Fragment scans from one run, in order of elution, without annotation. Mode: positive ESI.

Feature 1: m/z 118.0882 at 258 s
x=91.059 y=26
x=115.114 y=28
x=118.089 y=100

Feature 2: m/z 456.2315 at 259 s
x=111.085 y=7
x=121.066 y=6
x=171.104 y=8
x=172.106 y=8
x=173.097 y=8
x=173.139 y=7
x=211.096 y=33
x=212.101 y=11
x=245.139 y=20
x=267.123 y=48
x=268.127 y=13
x=281.135 y=7
x=284.197 y=10
x=285.136 y=9
x=303.089 y=7
x=437.238 y=7
x=441.132 y=6
x=456.229 y=100

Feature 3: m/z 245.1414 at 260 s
x=97.105 y=35
x=105.072 y=34
x=123.915 y=42
x=135.081 y=35
x=159.048 y=35
x=175.039 y=33
x=177.054 y=40
x=183.123 y=34
x=189.119 y=36
x=208.212 y=33
x=209.117 y=33
x=216.113 y=42
x=218.129 y=35
x=225.115 y=45
x=228.125 y=35
x=229.150 y=37
x=232.109 y=46
x=245.139 y=100

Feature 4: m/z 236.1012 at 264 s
x=93.073 y=24
x=97.106 y=17
x=98.102 y=21
x=99.044 y=17
x=125.102 y=33
x=139.074 y=18
x=143.110 y=20
x=159.071 y=22
x=171.033 y=18
x=189.114 y=17
x=189.135 y=22
x=191.185 y=21
x=199.067 y=22
x=201.092 y=18
x=209.134 y=19
x=227.062 y=37
x=231.053 y=30
x=236.103 y=100

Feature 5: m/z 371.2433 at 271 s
x=93.073 y=39
x=107.088 y=68
x=136.120 y=31
x=137.097 y=32
x=143.107 y=31
x=147.122 y=33
x=189.114 y=34
x=195.069 y=32
x=195.135 y=37
x=197.115 y=34
x=199.129 y=90
x=228.095 y=36
x=302.169 y=31
x=320.201 y=33
x=335.186 y=50
x=343.076 y=36
x=360.014 y=32
x=371.246 y=100

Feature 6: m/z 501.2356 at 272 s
x=95.050 y=48
x=117.069 y=53
x=133.106 y=58
x=135.080 y=62
x=143.103 y=63
x=153.094 y=70
x=157.104 y=74
x=159.084 y=66
x=163.087 y=57
x=166.089 y=53
x=167.108 y=56
x=201.130 y=100
x=245.141 y=69
x=261.154 y=72
x=279.167 y=45
x=337.120 y=51
x=433.273 y=51
x=499.275 y=75

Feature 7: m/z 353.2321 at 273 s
x=95.088 y=15
x=105.036 y=19
x=149.066 y=15
x=160.068 y=15
x=163.080 y=15
x=163.108 y=17
x=179.110 y=22
x=183.136 y=24
x=185.124 y=16
x=228.164 y=15
x=235.098 y=15
x=288.168 y=19
x=319.224 y=23
x=321.141 y=15
x=326.158 y=15
x=337.210 y=17
x=351.212 y=29
x=353.233 y=100

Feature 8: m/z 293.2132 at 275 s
x=95.053 y=40
x=95.094 y=65
x=105.071 y=45
x=133.073 y=38
x=159.118 y=34
x=166.073 y=41
x=166.104 y=38
x=167.112 y=42
x=178.103 y=34
x=179.088 y=38
x=187.155 y=38
x=211.115 y=38
x=217.120 y=39
x=241.199 y=42
x=251.173 y=39
x=275.158 y=47
x=277.218 y=100
x=293.210 y=57

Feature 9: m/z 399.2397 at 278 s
x=101.063 y=25
x=133.105 y=35
x=136.085 y=32
x=137.099 y=42
x=145.103 y=36
x=149.061 y=31
x=150.065 y=26
x=165.128 y=29
x=195.138 y=38
x=211.133 y=69
x=212.138 y=41
x=227.131 y=66
x=288.087 y=35
x=317.210 y=28
x=365.235 y=33
x=381.237 y=30
x=397.253 y=33
x=399.240 y=100

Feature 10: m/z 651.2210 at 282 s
x=169.101 y=6
x=171.104 y=6
x=193.126 y=5
x=213.117 y=6
x=227.128 y=10
x=228.134 y=7
x=245.115 y=7
x=267.129 y=6
x=307.200 y=5
x=335.187 y=13
x=337.108 y=100
x=337.202 y=6
x=338.110 y=31
x=401.219 y=11
x=457.256 y=6
x=595.357 y=5
x=613.322 y=9
x=649.352 y=7

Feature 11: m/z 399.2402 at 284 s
x=95.089 y=58
x=99.050 y=43
x=109.107 y=49
x=127.113 y=41
x=149.065 y=61
x=167.110 y=39
x=173.135 y=60
x=209.116 y=45
x=213.143 y=52
x=227.131 y=67
x=243.058 y=45
x=265.122 y=70
x=280.699 y=40
x=363.207 y=78
x=365.243 y=53
x=380.253 y=48
x=382.226 y=47
x=399.236 y=100

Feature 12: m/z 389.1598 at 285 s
x=82.077 y=11
x=101.026 y=12
x=105.039 y=10
x=108.043 y=12
x=125.097 y=15
x=174.077 y=10
x=195.105 y=10
x=197.145 y=10
x=201.146 y=10
x=227.137 y=11
x=235.132 y=10
x=245.139 y=15
x=251.063 y=10
x=296.097 y=10
x=330.155 y=11
x=369.235 y=22
x=369.309 y=11
x=389.161 y=100

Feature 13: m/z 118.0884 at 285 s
x=117.103 y=12
x=118.088 y=100
x=118.114 y=15
x=118.136 y=6

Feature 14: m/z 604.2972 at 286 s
x=91.055 y=37
x=119.086 y=26
x=139.078 y=49
x=147.082 y=32
x=185.131 y=26
x=197.131 y=30
x=227.142 y=100
x=291.122 y=25
x=365.134 y=40
x=397.222 y=34
x=407.212 y=32
x=467.231 y=54
x=527.248 y=77
x=528.254 y=47
x=549.329 y=27
x=567.307 y=32
x=587.337 y=27
x=601.329 y=26

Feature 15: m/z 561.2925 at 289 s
x=125.098 y=38
x=157.089 y=63
x=189.113 y=39
x=197.137 y=31
x=213.114 y=62
x=227.129 y=100
x=245.141 y=35
x=301.161 y=31
x=337.106 y=53
x=359.206 y=43
x=369.229 y=47
x=387.241 y=32
x=391.263 y=33
x=511.302 y=36
x=529.307 y=33
x=543.286 y=43
x=558.311 y=31
x=559.327 y=46

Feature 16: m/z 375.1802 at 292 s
x=105.042 y=8
x=111.070 y=10
x=149.063 y=21
x=151.152 y=7
x=162.124 y=7
x=197.118 y=8
x=207.135 y=7
x=207.155 y=7
x=215.089 y=11
x=243.117 y=7
x=279.282 y=8
x=317.190 y=8
x=339.283 y=11
x=341.201 y=7
x=345.167 y=7
x=356.166 y=9
x=359.188 y=10
x=375.182 y=100

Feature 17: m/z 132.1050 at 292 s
x=86.099 y=66
x=86.120 y=10
x=87.107 y=16
x=95.038 y=17
x=105.070 y=15
x=113.965 y=30
x=113.997 y=15
x=130.075 y=13
x=132.106 y=100

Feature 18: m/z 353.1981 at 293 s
x=83.053 y=16
x=99.081 y=22
x=105.036 y=23
x=107.088 y=23
x=125.102 y=19
x=135.124 y=17
x=149.061 y=47
x=150.069 y=21
x=158.102 y=17
x=164.119 y=16
x=187.136 y=100
x=188.137 y=24
x=192.079 y=16
x=237.194 y=18
x=283.109 y=16
x=335.264 y=18
x=351.216 y=50
x=353.195 y=23

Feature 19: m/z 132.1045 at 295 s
x=86.098 y=46
x=87.101 y=13
x=132.104 y=100

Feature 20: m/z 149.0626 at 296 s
x=95.894 y=7
x=105.037 y=17
x=106.039 y=10
x=121.066 y=4
x=131.045 y=5
x=147.192 y=4
x=149.063 y=100

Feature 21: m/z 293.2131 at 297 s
x=99.052 y=40
x=107.053 y=80
x=111.085 y=40
x=125.093 y=45
x=133.103 y=65
x=135.083 y=43
x=137.100 y=58
x=149.133 y=71
x=159.121 y=46
x=161.102 y=40
x=163.118 y=43
x=179.116 y=48
x=191.116 y=45
x=193.116 y=41
x=196.131 y=43
x=239.198 y=49
x=257.195 y=42
x=275.205 y=100

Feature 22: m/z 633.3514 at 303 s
x=153.096 y=18
x=171.104 y=38
x=173.119 y=22
x=189.115 y=26
x=227.132 y=99
x=228.132 y=23
x=245.143 y=22
x=317.174 y=19
x=387.241 y=15
x=399.241 y=37
x=407.236 y=17
x=415.236 y=39
x=427.234 y=61
x=445.246 y=100
x=446.241 y=36
x=569.329 y=28
x=615.334 y=43
x=631.353 y=20

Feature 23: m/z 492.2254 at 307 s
x=105.035 y=18
x=117.095 y=42
x=118.095 y=7
x=149.027 y=10
x=149.063 y=100
x=150.032 y=6
x=150.065 y=13
x=163.078 y=19
x=184.076 y=7
x=193.053 y=10
x=193.087 y=27
x=211.096 y=9
x=265.110 y=12
x=333.661 y=6
x=341.104 y=48
x=342.109 y=9
x=455.341 y=7
x=475.198 y=8

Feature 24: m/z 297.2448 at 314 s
x=91.059 y=29
x=93.070 y=32
x=98.109 y=18
x=105.072 y=17
x=109.102 y=41
x=117.071 y=17
x=125.101 y=24
x=135.085 y=17
x=149.101 y=27
x=149.138 y=24
x=168.126 y=18
x=261.225 y=42
x=277.220 y=57
x=278.224 y=39
x=279.235 y=100
x=295.192 y=17
x=295.226 y=21
x=297.241 y=58

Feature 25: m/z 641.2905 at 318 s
x=149.063 y=13
x=191.143 y=12
x=193.122 y=11
x=195.099 y=12
x=227.062 y=19
x=227.129 y=10
x=228.131 y=10
x=267.174 y=10
x=295.231 y=15
x=301.094 y=10
x=330.266 y=22
x=331.196 y=14
x=332.155 y=14
x=453.183 y=14
x=638.387 y=13
x=639.330 y=15
x=639.413 y=21
x=641.287 y=100

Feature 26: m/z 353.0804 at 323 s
x=99.079 y=11
x=100.053 y=13
x=103.075 y=22
x=107.090 y=11
x=109.103 y=19
x=133.062 y=13
x=134.103 y=12
x=140.086 y=12
x=164.140 y=13
x=189.118 y=13
x=235.107 y=11
x=279.232 y=23
x=299.239 y=14
x=300.244 y=11
x=301.230 y=15
x=313.179 y=19
x=331.145 y=11
x=353.082 y=100

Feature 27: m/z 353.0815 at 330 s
x=137.133 y=7
x=151.074 y=9
x=151.118 y=13
x=179.083 y=9
x=199.132 y=9
x=210.130 y=7
x=237.149 y=7
x=261.222 y=8
x=285.865 y=8
x=294.693 y=7
x=308.302 y=8
x=317.205 y=8
x=319.236 y=10
x=321.668 y=8
x=331.200 y=9
x=337.241 y=8
x=351.124 y=7
x=353.081 y=100

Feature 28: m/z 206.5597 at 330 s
x=96.089 y=16
x=101.939 y=14
x=105.036 y=100
x=108.088 y=15
x=118.007 y=13
x=121.104 y=14
x=149.062 y=26
x=160.997 y=26
x=165.991 y=17
x=179.005 y=36
x=179.070 y=14
x=187.117 y=13
x=187.150 y=16
x=194.766 y=14
x=195.053 y=52
x=196.128 y=18
x=197.015 y=39
x=204.055 y=20

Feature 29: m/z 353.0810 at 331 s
x=149.133 y=13
x=167.106 y=7
x=183.104 y=8
x=192.115 y=6
x=193.089 y=7
x=195.135 y=6
x=210.184 y=7
x=211.180 y=10
x=215.144 y=7
x=221.018 y=7
x=229.114 y=8
x=236.151 y=7
x=289.215 y=6
x=314.190 y=7
x=321.661 y=7
x=335.224 y=13
x=351.221 y=13
x=353.081 y=100

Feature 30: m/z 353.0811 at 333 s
x=93.073 y=8
x=101.060 y=7
x=127.075 y=7
x=128.115 y=7
x=163.077 y=7
x=191.108 y=12
x=209.157 y=7
x=223.171 y=8
x=279.225 y=7
x=281.265 y=8
x=288.276 y=8
x=303.255 y=8
x=311.090 y=9
x=313.188 y=12
x=334.227 y=9
x=337.248 y=9
x=339.206 y=8
x=353.080 y=100

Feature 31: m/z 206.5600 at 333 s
x=104.888 y=12
x=105.035 y=100
x=105.061 y=12
x=106.042 y=15
x=107.053 y=17
x=119.089 y=12
x=120.030 y=15
x=149.060 y=10
x=160.994 y=24
x=179.003 y=41
x=180.007 y=20
x=184.008 y=9
x=186.118 y=12
x=189.129 y=13
x=195.051 y=74
x=196.133 y=18
x=196.950 y=15
x=197.018 y=27

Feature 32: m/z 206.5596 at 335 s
x=105.036 y=100
x=127.006 y=15
x=127.118 y=19
x=132.025 y=22
x=139.020 y=17
x=150.098 y=18
x=160.994 y=16
x=161.136 y=15
x=163.001 y=23
x=163.992 y=18
x=179.005 y=22
x=186.107 y=18
x=188.048 y=17
x=190.166 y=18
x=195.049 y=34
x=195.119 y=18
x=197.015 y=74
x=204.054 y=29

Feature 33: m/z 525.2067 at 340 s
x=99.083 y=6
x=149.064 y=5
x=157.086 y=18
x=167.108 y=5
x=180.992 y=4
x=191.146 y=5
x=235.003 y=5
x=263.001 y=7
x=305.103 y=17
x=306.105 y=4
x=356.131 y=4
x=360.271 y=4
x=403.174 y=4
x=409.122 y=9
x=507.334 y=8
x=509.309 y=4
x=522.376 y=4
x=525.210 y=100

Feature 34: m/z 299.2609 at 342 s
x=81.070 y=44
x=109.106 y=44
x=111.083 y=52
x=111.119 y=61
x=127.075 y=52
x=127.111 y=60
x=137.138 y=49
x=163.155 y=53
x=167.143 y=48
x=171.104 y=48
x=182.110 y=55
x=184.073 y=45
x=235.254 y=61
x=239.255 y=49
x=280.240 y=75
x=281.214 y=76
x=283.259 y=46
x=299.264 y=100

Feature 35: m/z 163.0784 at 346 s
x=84.964 y=12
x=85.034 y=11
x=91.055 y=13
x=95.108 y=3
x=105.037 y=44
x=119.049 y=28
x=155.987 y=10
x=163.078 y=100

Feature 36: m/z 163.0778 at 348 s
x=104.025 y=26
x=105.035 y=40
x=107.088 y=16
x=119.052 y=41
x=120.082 y=14
x=122.103 y=15
x=129.842 y=21
x=132.954 y=18
x=146.095 y=13
x=149.884 y=16
x=163.078 y=100

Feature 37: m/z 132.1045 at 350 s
x=86.098 y=59
x=87.938 y=8
x=105.074 y=12
x=113.967 y=12
x=132.105 y=100

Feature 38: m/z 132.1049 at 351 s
x=84.070 y=20
x=86.099 y=77
x=87.103 y=18
x=97.109 y=16
x=102.092 y=21
x=114.099 y=24
x=132.104 y=100

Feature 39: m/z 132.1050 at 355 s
x=85.030 y=23
x=86.100 y=71
x=87.107 y=28
x=113.063 y=12
x=132.105 y=100

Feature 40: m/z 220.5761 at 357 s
x=101.953 y=12
x=105.036 y=54
x=106.040 y=21
x=145.099 y=18
x=145.862 y=12
x=160.992 y=34
x=162.002 y=14
x=179.003 y=32
x=180.002 y=16
x=182.977 y=15
x=193.963 y=13
x=195.072 y=12
x=197.015 y=42
x=200.101 y=13
x=209.067 y=100
x=210.067 y=16
x=211.065 y=16
x=215.024 y=32

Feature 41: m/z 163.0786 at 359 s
x=84.887 y=1
x=91.928 y=1
x=98.949 y=1
x=104.907 y=1
x=105.000 y=1
x=105.036 y=43
x=106.039 y=6
x=126.983 y=2
x=131.045 y=1
x=136.053 y=1
x=141.062 y=1
x=144.913 y=1
x=163.079 y=100

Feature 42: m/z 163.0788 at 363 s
x=105.036 y=47
x=106.040 y=3
x=163.079 y=100

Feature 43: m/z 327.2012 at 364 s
x=85.101 y=17
x=91.057 y=34
x=95.084 y=17
x=109.104 y=18
x=113.063 y=16
x=133.098 y=18
x=147.079 y=17
x=159.013 y=34
x=172.009 y=18
x=177.036 y=17
x=185.118 y=18
x=229.286 y=16
x=233.191 y=17
x=237.233 y=18
x=271.144 y=30
x=307.263 y=38
x=309.164 y=17
x=327.200 y=100

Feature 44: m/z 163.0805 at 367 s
x=105.037 y=87
x=106.039 y=6
x=163.080 y=100

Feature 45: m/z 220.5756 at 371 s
x=93.073 y=14
x=95.084 y=13
x=105.036 y=100
x=106.039 y=14
x=108.053 y=17
x=136.104 y=13
x=159.932 y=14
x=161.095 y=12
x=161.995 y=15
x=163.077 y=63
x=175.052 y=13
x=179.015 y=14
x=180.010 y=12
x=183.001 y=14
x=197.015 y=51
x=209.066 y=49
x=211.119 y=16
x=215.027 y=30

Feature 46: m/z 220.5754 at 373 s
x=95.096 y=30
x=105.036 y=100
x=133.108 y=24
x=137.098 y=20
x=138.143 y=22
x=160.995 y=34
x=162.008 y=34
x=163.080 y=43
x=179.001 y=20
x=179.099 y=26
x=191.045 y=23
x=199.028 y=28
x=201.007 y=19
x=209.067 y=95
x=210.066 y=29
x=212.989 y=18
x=215.023 y=30
x=218.073 y=24

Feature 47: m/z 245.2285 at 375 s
x=91.057 y=23
x=97.107 y=31
x=105.069 y=31
x=109.101 y=26
x=111.137 y=39
x=119.084 y=63
x=121.106 y=19
x=131.084 y=10
x=133.103 y=31
x=135.122 y=31
x=147.114 y=35
x=151.147 y=35
x=189.171 y=26
x=194.966 y=31
x=209.148 y=30
x=214.090 y=3
x=245.232 y=100

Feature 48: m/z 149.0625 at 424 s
x=96.958 y=6
x=105.036 y=26
x=105.057 y=6
x=130.007 y=5
x=149.063 y=100

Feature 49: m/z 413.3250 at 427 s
x=95.053 y=3
x=95.090 y=5
x=123.047 y=2
x=165.076 y=3
x=197.132 y=4
x=206.064 y=2
x=211.148 y=3
x=213.172 y=3
x=220.218 y=3
x=365.667 y=3
x=377.267 y=3
x=383.474 y=3
x=393.338 y=2
x=395.321 y=3
x=395.375 y=3
x=411.308 y=4
x=411.364 y=3
x=413.326 y=100

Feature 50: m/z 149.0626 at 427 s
x=105.035 y=12
x=107.925 y=8
x=116.973 y=6
x=119.117 y=2
x=131.061 y=4
x=149.063 y=100

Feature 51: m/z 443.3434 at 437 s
x=109.104 y=6
x=121.102 y=5
x=132.102 y=6
x=147.117 y=6
x=159.125 y=5
x=165.096 y=5
x=165.135 y=5
x=197.133 y=5
x=199.148 y=5
x=203.185 y=7
x=213.166 y=7
x=243.170 y=5
x=257.188 y=5
x=299.249 y=6
x=425.345 y=11
x=425.377 y=6
x=427.327 y=5
x=443.337 y=100

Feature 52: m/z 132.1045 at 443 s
x=82.913 y=9
x=86.069 y=7
x=86.099 y=66
x=111.026 y=14
x=113.964 y=9
x=132.103 y=100

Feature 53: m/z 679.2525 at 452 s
x=117.093 y=7
x=133.089 y=6
x=201.112 y=7
x=221.134 y=4
x=269.066 y=4
x=333.286 y=4
x=337.106 y=42
x=338.109 y=11
x=339.109 y=5
x=349.261 y=4
x=365.137 y=100
x=366.141 y=12
x=380.742 y=4
x=435.330 y=4
x=444.830 y=7
x=629.389 y=5
x=676.484 y=4
x=677.482 y=15

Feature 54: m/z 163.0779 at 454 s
x=93.067 y=22
x=98.965 y=19
x=105.038 y=52
x=138.035 y=19
x=145.063 y=18
x=163.079 y=100

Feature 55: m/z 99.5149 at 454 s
x=79.002 y=67
x=88.007 y=100
x=88.025 y=99
x=97.015 y=67

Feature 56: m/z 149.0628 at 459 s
x=91.053 y=9
x=105.036 y=34
x=116.981 y=17
x=118.067 y=7
x=131.054 y=5
x=149.062 y=100

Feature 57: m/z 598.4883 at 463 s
x=133.101 y=36
x=143.095 y=33
x=166.132 y=32
x=169.210 y=33
x=177.112 y=44
x=194.112 y=32
x=214.136 y=36
x=262.992 y=42
x=315.095 y=56
x=369.214 y=33
x=371.224 y=34
x=409.337 y=53
x=505.271 y=41
x=579.328 y=57
x=581.465 y=57
x=582.458 y=33
x=596.314 y=39
x=598.488 y=100

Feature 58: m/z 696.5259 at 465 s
x=89.060 y=4
x=127.091 y=3
x=133.088 y=8
x=177.114 y=5
x=221.138 y=3
x=262.995 y=4
x=278.190 y=4
x=309.281 y=100
x=310.285 y=22
x=311.286 y=4
x=337.106 y=4
x=359.199 y=4
x=679.497 y=10
x=680.497 y=7
x=693.488 y=4
x=694.420 y=4
x=694.468 y=7
x=696.527 y=53

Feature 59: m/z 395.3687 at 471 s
x=109.102 y=21
x=123.117 y=27
x=132.103 y=19
x=133.102 y=30
x=145.101 y=34
x=155.147 y=18
x=155.186 y=20
x=173.133 y=37
x=195.125 y=19
x=199.146 y=21
x=201.167 y=20
x=211.214 y=20
x=357.208 y=20
x=377.324 y=53
x=379.362 y=19
x=393.223 y=36
x=393.301 y=52
x=395.367 y=100

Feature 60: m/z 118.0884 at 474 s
x=110.117 y=2
x=118.089 y=100

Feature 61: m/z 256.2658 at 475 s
x=87.041 y=12
x=95.092 y=11
x=99.097 y=10
x=111.080 y=10
x=111.122 y=11
x=117.091 y=26
x=123.120 y=10
x=135.085 y=10
x=140.114 y=11
x=141.088 y=10
x=163.080 y=16
x=163.135 y=9
x=181.162 y=10
x=195.149 y=10
x=219.217 y=9
x=237.223 y=15
x=238.253 y=9
x=256.268 y=100

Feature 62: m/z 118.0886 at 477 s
x=103.371 y=11
x=106.523 y=15
x=106.568 y=15
x=113.291 y=1
x=118.089 y=100

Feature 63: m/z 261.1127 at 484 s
x=123.118 y=13
x=158.996 y=9
x=191.152 y=15
x=197.120 y=11
x=206.089 y=14
x=207.141 y=13
x=243.139 y=12
x=245.226 y=13
x=261.114 y=100

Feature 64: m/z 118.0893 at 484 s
x=74.860 y=9
x=118.089 y=100

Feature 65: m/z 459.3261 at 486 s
x=76.079 y=7
x=99.044 y=8
x=109.107 y=14
x=129.093 y=6
x=135.119 y=6
x=139.154 y=6
x=211.146 y=6
x=235.187 y=6
x=237.161 y=6
x=255.216 y=7
x=281.019 y=7
x=325.312 y=6
x=415.358 y=11
x=416.362 y=7
x=443.367 y=9
x=457.311 y=15
x=457.377 y=10
x=459.326 y=100

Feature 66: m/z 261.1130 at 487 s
x=95.088 y=14
x=107.101 y=28
x=124.088 y=14
x=151.152 y=18
x=171.122 y=12
x=176.890 y=14
x=209.163 y=20
x=243.195 y=9
x=244.875 y=16
x=259.162 y=18
x=261.112 y=100

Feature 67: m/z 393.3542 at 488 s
x=83.088 y=37
x=91.059 y=40
x=94.073 y=39
x=97.101 y=38
x=111.120 y=62
x=131.098 y=39
x=133.106 y=38
x=135.115 y=42
x=157.103 y=54
x=195.124 y=80
x=199.149 y=61
x=201.170 y=46
x=219.110 y=52
x=281.245 y=37
x=307.252 y=37
x=377.326 y=100
x=391.259 y=53
x=393.353 y=64

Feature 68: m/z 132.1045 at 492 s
x=85.054 y=8
x=86.099 y=36
x=86.117 y=8
x=87.098 y=8
x=111.024 y=17
x=112.021 y=17
x=115.966 y=6
x=116.976 y=9
x=118.967 y=6
x=120.032 y=6
x=132.105 y=100

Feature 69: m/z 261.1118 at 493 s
x=95.090 y=14
x=97.067 y=11
x=100.073 y=14
x=116.974 y=18
x=145.094 y=8
x=167.025 y=14
x=171.101 y=13
x=184.138 y=15
x=197.117 y=6
x=203.152 y=10
x=208.780 y=17
x=209.188 y=8
x=219.885 y=10
x=227.168 y=11
x=237.907 y=3
x=261.114 y=100

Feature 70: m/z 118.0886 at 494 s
x=117.095 y=14
x=118.069 y=25
x=118.089 y=100
x=118.124 y=24

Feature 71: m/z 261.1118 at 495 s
x=100.083 y=14
x=145.030 y=12
x=183.144 y=10
x=192.223 y=13
x=204.105 y=9
x=207.142 y=17
x=218.951 y=10
x=238.140 y=9
x=258.915 y=8
x=261.113 y=100

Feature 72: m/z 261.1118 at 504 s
x=109.064 y=14
x=136.136 y=19
x=139.076 y=15
x=176.066 y=16
x=183.093 y=6
x=190.125 y=17
x=258.787 y=15
x=261.112 y=100

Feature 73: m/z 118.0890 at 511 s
x=104.711 y=15
x=118.089 y=100

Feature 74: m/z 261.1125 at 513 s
x=99.046 y=4
x=109.068 y=11
x=113.037 y=4
x=150.139 y=13
x=156.992 y=12
x=168.085 y=3
x=185.110 y=14
x=227.166 y=10
x=242.136 y=4
x=245.145 y=8
x=259.120 y=13
x=261.114 y=100

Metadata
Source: Homo sapiens
Instrument: maXis
Preparation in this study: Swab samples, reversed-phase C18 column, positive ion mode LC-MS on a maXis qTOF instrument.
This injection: method: C18 column, positive mode, maXis; material: swab, nose
Data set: Surferbiome Morocco
